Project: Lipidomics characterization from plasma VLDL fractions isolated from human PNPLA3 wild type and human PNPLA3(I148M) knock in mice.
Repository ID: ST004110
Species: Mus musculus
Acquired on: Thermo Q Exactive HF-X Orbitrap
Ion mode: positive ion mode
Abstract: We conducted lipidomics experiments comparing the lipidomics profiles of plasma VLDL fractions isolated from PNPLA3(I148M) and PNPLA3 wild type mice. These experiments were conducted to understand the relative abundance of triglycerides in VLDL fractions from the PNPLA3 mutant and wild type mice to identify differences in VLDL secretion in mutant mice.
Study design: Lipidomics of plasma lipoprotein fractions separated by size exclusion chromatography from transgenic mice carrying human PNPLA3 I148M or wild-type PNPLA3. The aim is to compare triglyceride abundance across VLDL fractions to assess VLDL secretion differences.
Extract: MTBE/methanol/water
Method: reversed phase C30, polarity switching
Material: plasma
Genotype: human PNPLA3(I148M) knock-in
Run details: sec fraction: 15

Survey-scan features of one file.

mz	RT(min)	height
257.136	24.56	2.0e5
875.756	24.56	1.9e5
432.238	24.56	1.8e5
420.332	24.56	1.7e5
222.171	24.56	1.5e5
565.537	24.56	1.3e5
210.098	24.57	2.0e5
255.145	24.57	1.8e5
259.152	24.57	1.7e5
204.124	24.57	1.7e5
257.114	24.57	1.5e5
542.427	24.59	2.0e5
577.570	24.59	1.4e5
327.202	24.59	1.2e5
302.233	24.60	1.5e5
1155.155	24.62	1.7e5
220.106	24.62	1.7e5
229.105	24.62	1.5e5
257.070	24.62	1.5e5
475.394	24.62	1.5e5
453.398	24.62	1.2e5
259.140	24.63	2.8e5
787.687	24.63	2.6e5
637.625	24.63	2.3e5
320.256	24.63	1.8e5
283.224	24.65	3.5e5
212.176	24.65	1.8e5
369.349	24.65	1.8e5
240.153	24.65	1.7e5
769.692	24.66	1.8e5
496.384	24.66	1.7e5
419.315	24.66	1.5e5
339.214	24.66	1.3e5
264.181	24.67	1.7e5
349.234	24.67	1.6e5
739.704	24.69	1.3e5
1007.864	24.70	4.0e5
217.120	24.70	1.8e5
549.482	24.70	1.8e5
329.245	24.70	1.7e5
333.240	24.70	1.3e5
705.591	24.72	2.6e5
757.693	24.72	2.0e5
571.462	24.72	1.5e5
231.120	24.73	3.1e5
278.269	24.73	1.8e5
224.937	24.73	1.7e5
276.157	24.73	1.7e5
213.171	24.73	1.5e5
225.207	24.73	1.3e5
282.192	24.73	1.2e5
680.579	24.76	4.1e5
219.145	24.76	2.9e5
249.133	24.76	2.0e5
686.440	24.76	1.7e5
815.717	24.76	1.5e5
233.101	24.76	1.3e5
1182.185	24.76	1.2e5
744.674	24.78	2.1e5
719.650	24.78	2.1e5
430.364	24.78	1.9e5
361.233	24.78	1.9e5
261.242	24.78	1.7e5
338.217	24.78	1.7e5
476.307	24.78	1.4e5
327.202	24.78	1.2e5
390.298	24.79	2.6e5
365.192	24.79	2.0e5
215.139	24.79	1.6e5
381.340	24.79	1.5e5
293.172	24.82	2.0e5
321.264	24.82	1.8e5
263.186	24.82	1.6e5
277.202	24.82	1.6e5
294.228	24.82	1.2e5
669.628	24.83	2.1e5
561.572	24.83	1.9e5
469.393	24.83	1.9e5
740.701	24.83	1.9e5
255.145	24.83	1.7e5
211.144	24.83	1.6e5
281.233	24.83	1.5e5
414.270	24.83	1.4e5
243.157	24.85	2.2e5
406.293	24.85	2.1e5
477.478	24.85	1.7e5
321.166	24.85	1.5e5
217.136	24.85	1.2e5
453.398	24.86	1.8e5
969.890	24.86	1.6e5
547.289	24.86	1.6e5
245.161	24.86	1.4e5
283.080	24.88	3.5e5
201.160	24.88	3.3e5
1155.155	24.88	1.9e5
591.565	24.88	1.7e5
1013.996	24.88	1.3e5
301.126	24.89	2.3e5
267.143	24.89	2.0e5
310.112	24.89	1.4e5
509.475	24.91	1.7e5
419.315	24.91	1.6e5
233.201	24.91	1.5e5
263.081	24.92	1.7e5
295.151	24.92	1.6e5
211.096	24.92	1.6e5
659.604	24.94	2.6e5
204.159	24.94	2.1e5
453.325	24.94	1.9e5
259.152	24.94	1.9e5
286.238	24.94	1.8e5
332.149	24.94	1.7e5
1071.061	24.95	3.8e5
340.332	24.95	2.0e5
725.688	24.95	1.9e5
224.936	24.95	1.8e5
430.364	24.95	1.8e5
667.663	24.95	1.8e5
293.172	24.95	1.6e5
986.890	24.97	3.8e5
245.136	24.97	2.3e5
668.618	24.97	2.0e5
365.192	24.97	1.9e5
278.269	24.97	1.9e5
281.233	24.97	1.4e5
222.171	24.97	1.3e5
350.266	24.98	4.0e5
413.323	24.98	1.5e5
1127.124	24.99	2.7e5
1077.161	24.99	2.1e5
293.208	24.99	1.8e5
279.157	24.99	1.5e5
357.152	24.99	1.5e5
323.219	24.99	1.3e5
440.314	25.01	2.0e5
251.125	25.01	1.9e5
432.281	25.01	1.8e5
294.155	25.01	1.8e5
252.181	25.01	1.8e5
335.978	25.01	1.7e5
341.230	25.01	1.5e5
272.970	25.02	2.2e5
214.180	25.02	1.8e5
281.172	25.02	1.7e5
349.234	25.02	1.7e5
571.461	25.02	1.6e5
475.394	25.02	1.6e5
325.260	25.02	1.3e5
270.156	25.02	1.2e5
262.050	25.04	2.3e5
272.186	25.04	1.9e5
409.198	25.05	2.1e5
224.937	25.05	1.8e5
1071.940	25.05	1.4e5
600.469	25.07	1.3e5
216.160	25.07	1.3e5
565.537	25.07	1.3e5
591.565	25.07	1.2e5
204.124	25.08	1.8e5
349.197	25.08	1.2e5
990.866	25.10	2.0e5
638.628	25.10	1.8e5
477.478	25.10	1.8e5
686.440	25.10	1.7e5
798.721	25.10	1.7e5
229.105	25.10	1.7e5
327.202	25.10	1.6e5
499.404	25.10	1.5e5
533.541	25.10	1.4e5
215.139	25.10	1.4e5
368.316	25.11	1.7e5
420.332	25.11	1.6e5
241.116	25.11	1.3e5
537.506	25.13	1.4e5
452.358	25.14	2.0e5
667.663	25.14	1.6e5
726.611	25.16	3.5e5
740.578	25.16	2.8e5
291.254	25.16	2.0e5
1100.095	25.16	1.8e5
278.269	25.16	1.6e5
216.146	25.16	1.5e5
211.097	25.16	1.3e5
369.298	25.17	3.0e5
814.715	25.17	2.8e5
719.651	25.17	2.4e5
313.996	25.17	1.8e5
549.482	25.17	1.5e5
735.638	25.17	1.5e5
360.324	25.18	2.2e5
1050.133	25.18	2.0e5
301.126	25.18	1.7e5
669.628	25.18	1.7e5
1183.187	25.18	1.4e5
233.101	25.18	1.4e5
987.894	25.18	1.3e5
211.181	25.20	3.3e5
266.148	25.20	2.2e5
769.693	25.20	2.1e5
340.332	25.20	2.1e5
496.385	25.20	1.7e5
338.218	25.20	1.7e5
1077.162	25.20	1.6e5
1154.153	25.21	2.2e5
1072.063	25.21	1.7e5
286.238	25.21	1.6e5
261.242	25.24	1.8e5
407.335	25.24	1.5e5
432.238	25.26	1.9e5
259.152	25.26	1.8e5
341.157	25.27	2.0e5
263.125	25.29	4.3e5
207.085	25.29	3.6e5
281.160	25.29	2.8e5
343.224	25.29	2.4e5
279.144	25.29	2.0e5
385.292	25.30	4.1e5
287.147	25.30	2.8e5
251.125	25.30	2.3e5
261.196	25.30	2.3e5
204.124	25.30	2.1e5
214.130	25.32	4.4e5
224.176	25.32	3.6e5
457.277	25.32	3.3e5
207.149	25.32	3.3e5
210.160	25.32	3.1e5
307.249	25.32	2.9e5
248.045	25.32	2.7e5
311.208	25.32	2.7e5
277.069	25.32	2.6e5
257.114	25.32	2.5e5
241.070	25.32	2.5e5
248.112	25.32	2.4e5
276.119	25.32	2.3e5
413.324	25.32	2.2e5
240.171	25.32	2.1e5
242.125	25.32	2.0e5
373.183	25.32	2.0e5
258.156	25.33	4.3e5
240.108	25.33	3.4e5
267.156	25.33	3.4e5
293.270	25.33	3.1e5
331.209	25.33	3.1e5
271.176	25.33	2.9e5
243.091	25.33	2.7e5
247.078	25.33	2.6e5
429.319	25.33	2.6e5
276.157	25.33	2.5e5
248.187	25.33	2.2e5
395.240	25.33	2.0e5
295.213	25.34	4.4e5
243.145	25.34	4.4e5
274.151	25.34	4.3e5
293.197	25.34	3.9e5
296.133	25.34	3.9e5
241.129	25.34	3.7e5
244.140	25.34	3.7e5
309.228	25.34	3.6e5
282.117	25.34	3.6e5
280.097	25.34	3.4e5
267.144	25.34	3.2e5
249.133	25.34	3.1e5
365.229	25.34	3.1e5
231.135	25.34	3.1e5
232.155	25.34	2.8e5
330.188	25.34	2.6e5
297.192	25.34	2.6e5
255.145	25.34	2.6e5
387.210	25.34	2.6e5
307.176	25.34	2.5e5
220.119	25.34	2.5e5
285.192	25.34	2.4e5
343.209	25.34	2.4e5
286.151	25.34	2.4e5
296.171	25.34	2.3e5
343.234	25.34	2.2e5
212.176	25.34	2.1e5
285.155	25.34	2.1e5
296.208	25.34	2.0e5
323.244	25.34	1.8e5
222.171	25.34	1.6e5
430.914	25.36	4.3e5
291.156	25.36	4.3e5
295.956	25.36	4.3e5
280.176	25.36	4.1e5
219.160	25.36	3.9e5
277.166	25.36	3.8e5
249.207	25.36	3.5e5
372.199	25.36	3.5e5
291.193	25.36	3.4e5
278.197	25.36	3.2e5
218.126	25.36	3.2e5
381.224	25.36	3.1e5
262.129	25.36	3.1e5
263.149	25.36	3.0e5
336.177	25.36	3.0e5
256.140	25.36	2.8e5
392.994	25.36	2.7e5
305.157	25.36	2.7e5
340.172	25.36	2.7e5
322.162	25.36	2.5e5
335.144	25.36	2.5e5
363.250	25.36	2.5e5
369.224	25.36	2.5e5
317.193	25.36	2.5e5
280.139	25.36	2.3e5
283.151	25.36	2.3e5
321.192	25.36	2.1e5
278.160	25.36	1.8e5
220.935	25.37	4.3e5
365.193	25.37	4.2e5
401.226	25.37	4.0e5
443.237	25.37	3.9e5
395.215	25.37	3.9e5
210.135	25.37	3.6e5
399.210	25.37	3.4e5
264.182	25.37	3.3e5
441.220	25.37	3.3e5
295.151	25.37	3.2e5
412.318	25.37	3.2e5
347.219	25.37	3.1e5
324.178	25.37	3.1e5
377.204	25.37	2.9e5
393.199	25.37	2.9e5
340.932	25.37	2.8e5
272.135	25.37	2.7e5
212.114	25.37	2.4e5
333.166	25.37	2.2e5
243.019	25.37	2.2e5
265.141	25.37	2.1e5
303.254	25.37	2.0e5
321.264	25.37	1.8e5
303.156	25.39	4.4e5
351.214	25.39	4.4e5
356.204	25.39	4.3e5
355.209	25.39	4.3e5
439.204	25.39	4.0e5
368.204	25.39	3.8e5
382.183	25.39	3.8e5
329.157	25.39	3.7e5
213.207	25.39	3.6e5
411.210	25.39	3.5e5
205.020	25.39	3.5e5
357.188	25.39	3.4e5
233.140	25.39	3.4e5
305.172	25.39	3.3e5
381.236	25.39	3.3e5
317.208	25.39	3.1e5
349.198	25.39	3.1e5
354.188	25.39	3.0e5
459.231	25.39	2.9e5
232.120	25.39	2.7e5
266.124	25.39	2.6e5
204.957	25.39	2.6e5
407.215	25.39	2.5e5
359.291	25.39	2.5e5
307.213	25.39	2.5e5
250.129	25.39	2.4e5
396.199	25.39	2.3e5
383.215	25.39	2.3e5
365.155	25.39	2.3e5
393.236	25.39	2.3e5
305.197	25.39	2.3e5
297.228	25.39	2.2e5
362.193	25.39	2.1e5
247.192	25.39	2.1e5
387.323	25.39	2.0e5
445.215	25.39	2.0e5
340.209	25.39	2.0e5
345.240	25.40	4.2e5
307.150	25.40	3.9e5
233.176	25.40	3.9e5
335.182	25.40	3.7e5
338.193	25.40	3.7e5
277.202	25.40	3.6e5
352.209	25.40	3.4e5
237.207	25.40	3.4e5
261.171	25.40	3.4e5
349.209	25.40	3.3e5
242.172	25.40	3.3e5
263.161	25.40	3.2e5
421.231	25.40	3.0e5
309.240	25.40	3.0e5
266.161	25.40	2.9e5
451.203	25.40	2.9e5
319.188	25.40	2.8e5
273.086	25.40	2.8e5
366.225	25.40	2.8e5
322.198	25.40	2.8e5
282.192	25.40	2.7e5
327.214	25.40	2.6e5
238.130	25.40	2.5e5
257.197	25.40	2.5e5
423.209	25.40	2.4e5
373.307	25.40	2.3e5
277.177	25.40	2.3e5
423.246	25.40	2.3e5
389.302	25.40	2.1e5
291.181	25.40	2.1e5
341.230	25.40	2.0e5
